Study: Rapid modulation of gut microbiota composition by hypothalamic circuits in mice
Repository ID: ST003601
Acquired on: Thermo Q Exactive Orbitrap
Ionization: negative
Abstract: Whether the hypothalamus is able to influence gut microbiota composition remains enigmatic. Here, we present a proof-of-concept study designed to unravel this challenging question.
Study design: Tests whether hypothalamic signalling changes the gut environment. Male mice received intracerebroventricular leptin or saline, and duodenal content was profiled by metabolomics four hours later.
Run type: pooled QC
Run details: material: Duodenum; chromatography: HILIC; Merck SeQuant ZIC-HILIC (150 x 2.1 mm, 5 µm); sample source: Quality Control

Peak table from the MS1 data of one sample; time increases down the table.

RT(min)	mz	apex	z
7.39	133.0564	4.7e4	-
7.45	302.0067	2.4e5	-
7.45	425.2771	2.3e5	-
7.45	300.0089	2.2e5	-
7.45	162.9836	1.6e5	-
7.45	758.5009	1.0e5	-
7.45	279.2328	9.1e4	-
7.45	144.9246	8.0e4	-
7.45	116.0367	7.2e4	-
7.45	84.0096	6.0e4	-
7.50	266.0878	9.2e5	-
7.50	128.9343	8.0e5	-
7.50	503.1777	6.5e5	-
7.50	283.0781	5.8e5	-
7.50	146.0293	5.7e5	-
7.50	256.0593	1.9e5	-
7.50	184.9936	1.5e5	-
7.50	138.0321	8.2e4	-
7.50	138.0209	7.2e4	-
7.50	196.0552	6.9e4	-
7.50	158.9921	6.6e4	-
7.50	159.0673	5.9e4	-
7.50	122.0260	5.2e4	-
7.50	158.0834	5.0e4	-
7.50	311.1680	4.9e4	-
7.50	191.0109	4.8e4	-
7.50	122.0010	2.9e4	-
7.56	325.1074	7.7e5	-
7.56	225.0080	6.9e5	-
7.56	207.9947	3.8e5	-
7.56	187.0386	2.7e5	-
7.56	277.0651	2.7e5	-
7.56	82.9723	2.5e5	-
7.56	213.0077	2.3e5	-
7.56	214.0576	2.1e5	-
7.56	144.9930	2.0e5	-
7.56	360.1960	1.9e5	-
7.56	154.9997	1.9e5	-
7.56	169.0517	1.7e5	-
7.56	73.0296	1.4e5	-
7.56	91.0291	1.1e5	-
7.56	142.9829	9.4e4	-
7.56	227.0085	9.3e4	-
7.56	226.9854	8.0e4	-
7.56	126.0322	6.9e4	-
7.56	118.9053	6.8e4	-
7.56	137.0367	6.6e4	-
7.56	63.5051	5.3e4	-
7.56	156.0062	5.0e4	-
7.56	133.0241	3.3e4	-
7.61	68.9958	7.6e5	-
7.61	71.0139	5.4e5	-
7.61	180.0344	3.3e5	-
7.61	147.0309	1.9e5	-
7.61	413.2768	1.8e5	-
7.61	61.9863	1.3e5	-
7.61	340.2243	1.3e5	-
7.61	250.0026	1.1e5	-
7.61	103.0047	9.1e4	-
7.61	137.0256	7.9e4	-
7.61	121.0307	6.7e4	-
7.61	136.0528	6.5e4	-
7.61	116.9085	6.0e4	-
7.61	91.0204	5.7e4	-
7.61	114.0209	4.7e4	-
7.61	211.0290	4.5e4	-
7.61	183.0556	4.1e4	-
7.61	144.0678	3.3e4	-
7.67	227.1406	7.0e5	-
7.67	595.2887	6.9e5	1
7.67	318.9630	6.9e5	-
7.67	498.2887	6.1e5	1
7.67	136.8644	4.5e5	-
7.67	261.1275	4.5e5	-
7.67	320.9599	3.6e5	-
7.67	91.0274	2.8e5	-
7.67	66.0097	2.5e5	-
7.67	421.1827	2.1e5	-
7.67	83.0255	1.9e5	-
7.67	79.9571	1.6e5	-
7.67	130.9312	1.4e5	-
7.67	100.0131	1.1e5	-
7.67	192.0238	9.3e4	-
7.67	352.9242	7.8e4	-
7.67	118.0061	6.9e4	-
7.67	155.8753	5.6e4	-
7.67	229.9374	3.8e4	-
7.72	134.8662	8.8e5	-
7.72	281.0512	8.6e5	1
7.72	87.0093	5.0e5	-
7.72	208.9863	4.4e5	-
7.72	239.0775	4.2e5	-
7.72	83.0142	1.6e5	-
7.72	287.0079	1.6e5	-
7.72	72.9932	1.1e5	-
7.72	117.0570	8.7e4	-
7.72	113.0006	8.6e4	-
7.72	218.9654	7.8e4	-
7.72	121.0056	7.0e4	-
7.72	166.0156	7.0e4	-
7.72	255.0118	5.0e4	-
7.77	174.0178	9.0e5	-
7.77	175.0133	8.8e5	-
7.77	690.3189	6.0e5	1
7.77	113.0257	2.7e5	-
7.77	210.9837	2.7e5	-
7.77	256.9489	2.5e5	-
7.77	338.9262	2.4e5	-
7.77	244.0045	1.9e5	-
7.77	276.0358	1.9e5	-
7.77	91.9909	1.8e5	-
7.77	279.0357	1.6e5	-
7.77	183.0052	1.1e5	-
7.77	296.9815	1.0e5	-
7.77	236.0412	9.1e4	-
7.77	134.0008	8.7e4	-
7.77	160.0627	7.1e4	-
7.77	138.9718	6.7e4	-
7.77	272.9920	5.6e4	-
7.83	302.9679	7.9e5	-
7.83	599.3196	7.3e5	-
7.83	304.9650	5.1e5	-
7.83	466.2936	3.9e5	-
7.83	355.0094	2.7e5	-
7.83	336.9291	2.0e5	-
7.83	273.0199	2.0e5	-
7.83	597.3038	1.9e5	-
7.83	127.0162	1.1e5	-
7.83	93.0101	9.7e4	-
7.83	94.0053	9.3e4	-
7.83	173.0137	8.9e4	-
7.88	266.0879	9.0e5	-
7.88	71.0139	6.2e5	-
7.88	184.9589	4.5e5	-
7.88	321.0462	3.5e5	-
7.88	182.9983	2.1e5	-
7.88	175.0041	1.5e5	-
7.88	124.9561	1.3e5	-
7.88	73.0296	1.2e5	-
7.88	90.9961	1.1e5	-
7.88	127.0050	7.2e4	-
7.88	109.0420	6.0e4	-
7.88	153.0317	5.4e4	-
7.88	188.0570	5.3e4	-
7.88	187.0985	5.1e4	-
7.94	204.0308	7.4e5	1
7.94	68.9958	7.0e5	-
7.94	399.2617	3.8e5	-
7.94	207.0516	2.9e5	-
7.94	245.9842	2.8e5	-
7.94	283.0781	2.5e5	-
7.94	190.9293	2.4e5	-
7.94	197.0132	1.6e5	-
7.94	253.0314	1.3e5	-
7.94	146.9398	1.2e5	-
7.94	187.9425	1.0e5	-
7.94	193.0361	9.9e4	-
7.94	96.9610	7.0e4	-
7.94	100.0049	6.5e4	-
7.99	231.9319	8.4e5	-
7.99	242.0520	7.0e5	-
7.99	149.0466	5.0e5	-
7.99	91.0005	3.7e5	-
7.99	140.9873	3.0e5	-
7.99	326.2085	2.7e5	-
7.99	510.3290	2.4e5	-
7.99	443.2870	1.6e5	-
7.99	152.9969	1.5e5	-
7.99	163.0259	1.3e5	-
7.99	126.0210	6.7e4	-
8.04	220.0831	4.3e5	-
8.04	878.5939	3.1e5	-
8.04	289.6159	2.9e5	-
8.04	317.6404	1.4e5	-
8.04	431.2321	7.7e4	-
8.10	82.9614	7.7e5	-
8.10	852.5786	7.7e5	-
8.10	155.0110	3.9e5	-
8.10	125.9922	3.1e5	-
8.10	411.2612	1.9e5	-
8.10	80.9636	1.8e5	-
8.16	150.0241	1.9e5	-
8.16	824.5467	1.6e5	-
8.16	348.1931	1.4e5	-
8.16	274.0964	9.1e4	-
8.21	385.2458	8.2e5	1
8.21	256.0938	1.8e5	-
8.21	471.2822	6.8e4	-
8.27	358.1985	3.9e5	-
8.27	441.2719	3.1e5	-
8.27	161.0466	2.6e5	-
8.27	143.0361	1.9e5	-
8.27	514.3241	1.8e5	-
8.27	378.2036	1.2e5	-
8.27	346.1989	1.1e5	-
8.27	470.2982	8.4e4	-
8.27	525.3024	7.9e4	-
8.27	496.3138	5.1e4	-
8.32	344.2193	7.6e5	1
8.32	332.1649	4.0e5	1
